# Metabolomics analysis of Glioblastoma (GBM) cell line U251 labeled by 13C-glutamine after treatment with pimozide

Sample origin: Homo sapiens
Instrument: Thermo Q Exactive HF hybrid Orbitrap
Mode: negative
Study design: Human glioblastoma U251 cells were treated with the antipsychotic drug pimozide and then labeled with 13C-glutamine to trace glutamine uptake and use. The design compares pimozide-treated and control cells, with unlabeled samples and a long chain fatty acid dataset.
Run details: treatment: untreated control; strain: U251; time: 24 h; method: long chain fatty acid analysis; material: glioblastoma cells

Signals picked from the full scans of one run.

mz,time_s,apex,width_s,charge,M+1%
351.184,554,1.0e5,4,-,-
381.313,554,2.9e5,3,1,29
570.341,555,8.4e4,2,-,-
283.080,555,3.6e5,5,-,-
556.326,555,9.8e4,3,-,-
399.006,555,7.7e4,1,-,-
283.155,555,9.0e4,4,-,-
397.078,555,8.9e4,3,-,-
479.340,555,7.9e4,3,-,-
227.166,555,7.8e4,7,-,-
284.083,555,8.5e4,4,-,-
315.254,556,2.7e5,3,-,-
492.354,556,1.2e5,3,-,-
478.339,556,2.0e5,3,-,-
464.323,556,1.2e5,3,-,-
405.313,557,1.0e5,2,-,-
448.248,557,3.8e5,3,-,-
449.250,557,9.5e4,2,-,-
540.339,557,1.8e5,3,1,36
268.097,557,9.7e4,5,-,-
483.320,558,2.0e5,3,-,-
309.172,558,1.8e5,5,-,-
267.196,558,1.6e5,5,-,-
256.200,558,8.4e4,3,-,-
255.197,559,3.9e5,5,-,-
312.254,559,7.9e4,2,-,-
265.148,559,4.7e5,4,1,14
571.289,559,3.3e5,4,1,32
387.174,559,1.8e5,15,-,-
271.228,559,1.4e5,4,-,-
357.175,559,4.2e5,3,1,23
186.114,559,1.1e5,29,-,-
492.237,560,1.3e5,4,-,-
323.186,560,1.8e5,6,1,16
311.223,560,1.4e5,19,-,-
297.207,560,8.0e4,3,-,-
493.731,560,4.4e5,3,1,29
552.321,560,1.0e5,2,-,-
367.001,560,7.9e4,2,-,-
345.169,561,9.9e4,12,-,-
515.013,561,7.8e4,2,-,-
618.304,561,7.8e4,2,-,-
494.255,561,3.7e5,4,1,27
257.212,561,9.5e4,3,-,-
608.230,561,1.0e5,2,-,-
469.029,561,9.8e4,26,-,-
450.298,561,8.3e4,3,-,-
370.297,561,9.1e4,3,-,-
430.318,561,2.7e5,4,-,-
416.302,562,3.9e5,4,1,27
223.001,562,8.0e4,4,-,-
450.263,562,4.4e5,3,1,24
227.202,562,4.1e5,4,1,17
360.258,562,3.8e5,3,1,24
431.319,562,1.3e5,4,1,42
619.290,562,1.7e5,4,-,-
357.228,562,1.5e5,3,-,-
544.306,562,8.5e4,8,-,-
754.444,563,1.5e5,4,1,53
499.265,563,9.1e4,3,-,-
391.287,563,2.0e5,3,-,-
408.252,564,1.1e5,3,-,-
447.717,564,1.5e5,3,-,-
357.174,564,4.1e5,3,1,22
435.006,564,7.9e4,3,-,-
407.083,565,2.0e5,3,1,35
412.281,565,1.5e5,3,-,-
267.197,565,1.1e5,3,-,-
404.150,565,2.2e5,5,-,-
455.241,565,9.9e4,5,-,-
494.739,565,3.2e5,3,1,37
540.323,565,1.5e5,2,-,-
367.177,566,1.8e5,4,-,-
766.479,566,2.4e5,4,1,46
495.240,566,2.2e5,2,-,-
315.255,566,1.1e5,6,-,-
633.036,566,9.7e4,3,-,-
329.233,566,8.1e4,3,-,-
501.746,566,1.3e5,2,-,-
388.344,566,3.7e5,4,-,-
342.266,566,1.2e5,18,-,-
780.494,566,9.4e4,3,-,-
547.019,566,8.6e4,1,-,-
586.316,566,8.5e4,2,-,-
399.323,566,8.2e4,2,-,-
242.185,567,1.1e5,3,-,-
355.174,567,2.1e5,5,-,-
375.331,567,1.7e5,3,-,-
510.321,567,1.3e5,3,-,-
275.167,567,9.9e4,1,-,-
502.248,567,9.1e4,2,-,-
509.167,567,3.3e5,69,1,36
496.305,567,1.9e5,3,-,-
503.745,567,1.5e5,2,-,-
615.048,567,1.1e5,2,-,-
311.169,567,9.5e4,3,-,-
389.347,567,9.4e4,3,-,-
611.031,567,9.1e4,4,-,-
239.165,567,8.6e4,7,-,-
643.040,567,7.8e4,2,-,-
